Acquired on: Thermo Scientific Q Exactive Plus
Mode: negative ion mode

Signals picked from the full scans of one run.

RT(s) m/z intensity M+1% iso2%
387 563.2931 1.0e5 25 -
387 207.0780 2.8e5 10 -
388 420.2110 1.0e5 22 -
389 227.1294 1.6e5 15 -
389 287.0568 1.0e5 15 -
390 361.1512 4.7e5 16 2
390 517.2512 2.9e5 21 -
390 357.2151 7.5e5 16 2
390 344.2197 1.5e5 - -
390 239.1293 1.4e5 12 -
391 230.1038 5.2e5 11 -
391 358.1992 2.9e5 15 -
391 293.1009 1.5e5 - -
391 212.0933 1.1e5 - -
391 440.2522 1.7e5 22 -
391 294.0986 1.5e5 16 -
391 383.2306 2.3e5 18 -
392 302.0888 3.0e5 14 -
393 288.1095 2.5e5 14 -
393 159.0666 9.8e5 7 -
393 565.1210 1.2e5 29 -
393 314.2093 1.2e5 17 -
393 250.1091 1.0e5 - -
394 330.2042 3.8e5 16 -
394 383.0450 1.0e5 18 -
395 319.0831 2.1e5 18 -
395 371.2307 2.0e5 16 -
396 283.1558 2.2e5 17 -
396 363.1895 1.6e5 14 -
396 300.1936 1.0e6 15 -
396 530.2845 1.6e5 24 -
396 229.1563 1.1e5 - -
396 367.1044 1.1e5 15 -
397 247.1194 2.2e5 11 -
397 485.2251 1.8e5 22 -
397 534.2415 1.1e5 32 -
398 189.0774 3.2e5 7 -
398 289.0837 1.8e5 16 -
398 403.1619 1.2e5 22 -
398 252.0521 1.1e5 11 -
399 387.1094 1.3e5 22 -
399 382.1372 1.8e5 18 -
399 565.1210 1.4e5 31 -
400 231.5497 2.0e5 20 -
400 679.2633 3.3e5 35 8
400 250.1091 1.4e5 15 -
400 335.1256 1.1e5 17 -
401 414.2367 1.2e5 18 -
401 486.2579 1.2e5 26 -
401 358.1994 3.9e5 15 -
401 344.2199 3.5e5 18 -
401 407.2157 1.3e5 17 -
402 357.2152 8.4e5 16 2
402 420.2110 1.4e5 17 -
403 247.1557 2.9e5 - -
403 175.0980 1.6e5 - -
403 372.2145 1.5e5 19 11
403 241.1088 4.2e5 13 -
403 532.2460 2.3e5 25 -
403 383.0452 1.0e5 20 -
404 108.0457 1.3e5 - -
404 152.0357 2.1e5 - -
404 316.1675 1.5e5 22 -
405 330.2044 5.4e5 16 -
405 371.2197 1.9e5 - -
405 459.1308 1.6e5 27 -
405 393.2004 1.5e5 16 -
406 561.2778 3.9e5 25 5
406 547.2987 1.0e5 26 -
406 209.0825 3.5e5 11 -
407 340.2250 2.9e5 17 -
408 163.0405 7.5e5 9 -
408 166.0594 3.7e5 - -
408 206.0828 3.0e5 11 -
408 217.1087 2.1e5 10 -
408 585.3269 1.2e5 28 -
408 362.1285 1.2e5 18 -
408 595.1317 6.9e5 28 -
408 391.0976 1.8e5 21 -
409 403.1619 1.4e5 20 -
409 192.0672 1.9e5 11 -
409 611.1267 1.7e5 28 -
409 305.1614 1.3e5 15 -
409 333.1353 1.2e5 19 -
411 300.1936 1.2e6 14 2
411 227.1295 8.7e5 13 -
411 314.2094 2.5e5 13 -
411 363.1895 2.0e5 15 -
411 464.2371 1.3e5 - -
411 401.2414 5.1e5 21 -
411 581.1160 1.1e5 29 -
412 202.1090 6.5e5 10 -
412 493.0999 1.6e5 28 -
412 334.1780 1.2e5 19 -
413 397.1623 2.1e5 19 -
413 334.1668 2.0e5 22 -
413 578.2674 1.4e5 29 -
413 321.1462 1.2e6 18 2
413 533.1310 6.3e5 24 6
413 367.1518 1.0e5 27 -
414 583.3107 5.2e5 28 5
414 384.1420 1.4e5 17 -
414 246.0889 1.3e5 14 -
415 269.1401 1.1e5 17 -
416 112.9858 8.5e5 - -
416 491.1780 1.8e5 21 -
416 461.1464 1.2e5 26 -
417 544.2459 2.6e5 26 -
417 551.1053 1.2e5 31 -
417 651.3457 1.1e5 34 -
417 529.2512 2.3e5 - -
417 358.1991 4.7e5 15 -
417 261.1349 2.2e5 14 -
417 454.2680 1.3e5 21 -
418 456.2182 3.2e5 24 -
418 263.1407 3.0e5 16 -
418 165.0613 1.3e5 - -
419 262.1124 2.1e5 15 -
419 306.1024 1.6e5 - -
419 597.1475 3.4e5 30 8
419 431.0991 1.9e5 30 -
419 439.1074 1.4e5 23 -
419 241.0723 1.3e5 - -
419 608.3146 1.3e5 41 -
420 316.1672 3.5e5 19 -
420 591.3244 3.1e5 26 8
420 237.0409 1.8e5 15 -
421 233.0436 7.8e5 14 -
421 353.1013 7.5e5 18 3
421 605.3038 5.4e5 28 -
421 250.0339 3.9e5 12 -
421 251.0567 2.3e5 - -
421 264.9810 2.0e5 - -
421 165.2811 1.9e5 - -
421 250.0726 1.4e5 20 -
421 622.2937 1.3e5 31 -
421 164.8296 1.3e5 - -
421 384.0309 1.2e5 32 -
421 305.9844 1.1e5 - -
421 117.0347 1.1e5 - -
421 441.1233 2.0e5 19 -
422 225.0774 9.0e5 12 -
422 579.1519 1.4e5 32 -
422 530.2302 3.0e5 25 -
422 236.0934 2.3e5 - -
422 491.1781 1.7e5 29 -
423 394.0972 1.2e5 22 -
423 450.1050 1.6e5 29 -
424 225.1138 8.9e5 13 -
424 261.1350 2.2e5 13 -
425 264.0884 5.5e5 13 -
425 211.0617 3.9e5 10 -
425 597.1476 3.7e5 30 -
425 221.0859 3.0e5 10 -
425 121.0661 2.3e5 8 -
425 391.1995 1.4e5 20 -
426 613.3214 1.8e5 32 -
426 463.0893 1.2e5 - -
428 311.1410 2.2e5 21 -
428 342.2405 2.0e5 18 -
428 573.2775 1.7e5 28 8
428 502.2318 1.4e5 26 -
433 244.0655 1.5e5 15 -
433 393.1199 1.3e5 21 -
433 635.3506 5.7e5 32 8
433 652.3408 2.0e5 33 10
433 431.2226 1.3e5 22 -
434 260.0934 2.1e5 16 -
434 389.1250 6.4e5 22 3
434 649.3300 5.3e5 31 7
434 253.0724 4.8e5 13 -
434 391.0502 2.6e5 19 -
435 468.2473 4.1e5 26 -
435 218.0863 2.2e5 11 -
435 531.2433 1.2e5 30 -
436 186.1141 4.1e5 8 -
436 299.1984 1.4e5 16 -
437 392.1836 1.2e5 22 -
437 358.1993 1.1e5 - -
438 378.2043 3.0e5 21 -
438 289.0837 7.0e5 15 -
438 352.0795 3.2e5 14 -
438 277.0759 1.7e5 12 -
438 345.1199 1.4e5 16 -
438 579.1745 1.4e5 33 -
438 203.0832 1.4e5 15 -
438 411.2623 1.2e5 27 -
438 374.0615 1.1e5 17 -
438 357.0714 1.0e5 16 -
439 203.1295 7.8e5 11 -
439 363.0189 1.7e5 - -
439 502.2319 1.6e5 28 -
439 171.0667 2.4e5 8 -
439 274.1304 2.2e5 14 -
440 567.1368 1.1e6 29 6
440 333.0988 4.7e5 19 -
440 361.2241 3.4e5 22 -
440 439.1367 3.3e5 19 4
440 376.1410 2.5e5 19 -
440 391.1996 1.5e5 22 -
